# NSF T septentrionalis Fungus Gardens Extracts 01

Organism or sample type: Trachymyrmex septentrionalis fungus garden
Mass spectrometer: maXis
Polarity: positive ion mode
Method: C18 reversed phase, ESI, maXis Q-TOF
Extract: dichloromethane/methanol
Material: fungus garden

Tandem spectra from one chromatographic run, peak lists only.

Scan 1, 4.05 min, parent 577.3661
strong (>30%): 177.1143 265.1651 282.1939 306.9897 310.1970 311.1945 317.1537 349.1809 373.2304 374.8058 435.2270 472.9424 480.1887 510.6569 563.0664 564.2498 575.3045 575.3810

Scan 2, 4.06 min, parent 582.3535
strong (>30%): 177.1106 190.0741 199.1285 221.1418 226.1139 247.0740 263.1193 263.1461 310.1867 345.1278 351.0260 356.9233 416.2050 454.1599 459.9707 471.2120 476.2457 580.3008

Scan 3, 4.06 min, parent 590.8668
strong (>30%): 177.1157 221.1383 287.1419 589.3117
medium (5-30%): 222.1401 231.1225 267.1799 309.2137 327.2256 335.1173 373.2215 419.2253 438.0314 481.2539 525.2757 538.2744 553.3198 565.7617

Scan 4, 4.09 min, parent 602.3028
strong (>30%): 198.0754 216.0848 256.1296 267.0996 285.1093 336.1211 354.1304 372.1399
medium (5-30%): 180.0639 231.1706 257.1101 337.1255 355.1350 389.1721 435.1853 453.2001 471.2031 503.2307

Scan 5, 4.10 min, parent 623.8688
strong (>30%): 622.0266
medium (5-30%): 166.0919 177.1131 199.1301 221.1362 222.1434 243.1556 265.1635 283.1782 338.1252 347.1541 356.1314 419.2057 435.2073 451.1905 467.2874 611.3229 615.3914

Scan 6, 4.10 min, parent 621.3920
strong (>30%): 199.1263 222.1458 223.1518 235.1171 246.1644 265.1643 285.1000 320.1053 327.2075 425.7147 435.2286 453.1982 461.1240 463.2427 472.2082 511.2048 584.3261 590.2178

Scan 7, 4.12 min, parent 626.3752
strong (>30%): 336.1806 608.2827 624.2953
medium (5-30%): 177.1103 210.0712 215.1174 221.1388 267.1779 310.1916 315.1468 341.1806 404.8025 430.0556 438.1777 445.1374 495.2395 578.3122 623.3420

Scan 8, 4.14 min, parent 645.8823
strong (>30%): 336.1798
medium (5-30%): 177.1118 195.1178 203.0817 221.1339 229.0956 305.1544 310.2068 312.9113 348.1706 429.1522 481.2675 489.2184 504.5497 526.8791 541.2084 611.3337 629.9556

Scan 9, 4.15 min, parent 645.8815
strong (>30%): 336.1778
medium (5-30%): 177.1079 221.1343 304.1570 337.1674 349.0719 360.1485 377.0896 378.1277 378.1822 425.1635 449.0325 479.2511 521.6147 533.1440 563.0557 567.7594 630.2920

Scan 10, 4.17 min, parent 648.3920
strong (>30%): 175.0907 177.1157 214.1218 219.1198 261.1167 268.0423 293.1807 303.1119 336.1782 431.2354 436.7246 465.0378 482.8270 484.9349 570.4653 599.2635 645.8596 646.3418

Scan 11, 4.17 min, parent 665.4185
strong (>30%): 177.1119 219.1169 221.1380 283.1835 287.1411 309.1891 335.1564 336.2015 345.0579 364.9330 415.2480 418.0720 430.6668 457.9522 484.9457 509.0667 573.1178 634.2282

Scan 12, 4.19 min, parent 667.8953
strong (>30%): 221.1327 230.1225 267.0586 364.8864 366.1443 375.6879 378.2015 389.0582 429.0419 429.4091 448.6882 462.2187 479.9005 485.3023 551.3238 579.2701 587.0820 595.2442

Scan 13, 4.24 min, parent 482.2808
strong (>30%): 177.1117 194.1169 221.1418 231.0338 281.0495 284.6932 290.1083 305.1557 339.2161 370.2246 393.2119 394.2407 405.7124 452.9102 467.2446

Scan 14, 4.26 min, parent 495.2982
strong (>30%): 204.0732 219.1142 277.0971 349.1760 358.6797 379.1991 393.2116 419.2247 481.2602 482.2642 491.2603

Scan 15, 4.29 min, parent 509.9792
strong (>30%): 395.4853 427.2234 463.2409 481.2531 482.9498

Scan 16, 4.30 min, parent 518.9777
strong (>30%): 195.1277 201.0513 313.1979 349.1880 356.7922 373.0112 375.1569 419.2233 424.4691 425.2628 437.2655 442.4825 451.4898 471.2490 477.3328 480.4780 481.2542 499.4887

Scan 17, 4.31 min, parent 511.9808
strong (>30%): 177.0678 187.0939 213.1316 303.1492 330.9656 383.0707 386.4713 393.2081 395.4789 395.9943 431.9297 433.9495 436.2025 437.1156 450.7287 451.4859 481.2590 498.4839

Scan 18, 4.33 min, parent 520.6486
strong (>30%): 229.0970 262.1069 327.2030 339.9840 368.9656 384.6701 393.2089 404.4923 411.0823 416.2766 419.2233 427.2079 432.9866 437.2393 451.4948 470.1959 498.5108 513.2878

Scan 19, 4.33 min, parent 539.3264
strong (>30%): 188.1018 195.1242 210.1189 254.1518 265.1623 294.1311 393.2120 437.2346 479.2376 525.2917

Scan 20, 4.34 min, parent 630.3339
strong (>30%): 198.1124 226.1088 244.1158 256.1248 295.1259 313.1410 364.1541 382.1595
medium (5-30%): 208.0951 222.0817 231.1795 282.0773 314.1415 331.1661 354.1665 357.2008 400.1729 481.2180

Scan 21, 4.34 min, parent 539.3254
strong (>30%): 177.1122 188.1023 199.1220 205.1338 221.1373 232.9591 243.1561 271.1364 295.2247 305.1540 319.0911 349.1875 376.8692 392.6834 393.2096 461.2490 469.2439 526.2910

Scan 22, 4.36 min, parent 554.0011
strong (>30%): 204.0684 210.1183 292.1258 327.2064 380.1945 420.2354 437.1548 481.2713 500.9142 529.7863

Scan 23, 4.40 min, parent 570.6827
strong (>30%): 177.1106 235.7927 305.1425 340.1134 357.1389 364.2082 393.2079 439.2375 443.3266 473.5252 479.2440 480.7013 481.2682 482.2530 522.4857 525.2977 537.2911 566.3151

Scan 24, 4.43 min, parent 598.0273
strong (>30%): 166.0901 177.1133 221.1346 232.1283 243.1237 251.1004 262.1291 283.1704 284.1842 287.1408 320.1242 331.1719 364.6650 456.9928 479.2475 481.2572 569.3312 578.2418

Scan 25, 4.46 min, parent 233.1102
strong (>30%): 233.1096
weak (<5%): 191.1538 197.0487 209.1473 211.0260

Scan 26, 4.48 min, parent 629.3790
strong (>30%): 177.1121 210.1134 219.1214 221.1436 232.1282 238.1595 313.1688 326.2219 347.1632 362.6505 427.2279 449.2587 481.2499 525.2867 543.1483 552.8729 570.8156 571.2794

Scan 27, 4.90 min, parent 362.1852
strong (>30%): 185.0122 203.0229 221.0337 248.1156 285.1013
medium (5-30%): 167.0056 202.0861 204.0276 249.1245 257.1223 259.1220 264.1715 267.0916 285.0665 303.0729 303.1137 304.1095 351.1461

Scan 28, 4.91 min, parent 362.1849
strong (>30%): 185.0116 203.0224 221.0335 248.1158 257.1220 267.0891 285.1005
medium (5-30%): 186.0248 193.0775 207.0734 216.0903 222.0340 251.1272 285.0628 303.1101 325.2179 331.0724 351.1453

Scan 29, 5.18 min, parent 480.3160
strong (>30%): 292.2291 322.2378 323.2418
medium (5-30%): 192.1771 203.1718 253.1655 263.0931 264.2292 304.2261 321.0683 361.0125 369.1527 370.2541 376.9444 377.1626 405.2135 425.1889 454.0308

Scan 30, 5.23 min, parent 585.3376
strong (>30%): 324.2171 371.2194
medium (5-30%): 202.1061 203.1107 216.1222 217.1304 372.2192 372.6818 376.1154 397.2345 538.3259 585.3405
weak (<5%): 175.0022 222.0755 347.0340 417.2261 472.7404 484.9700
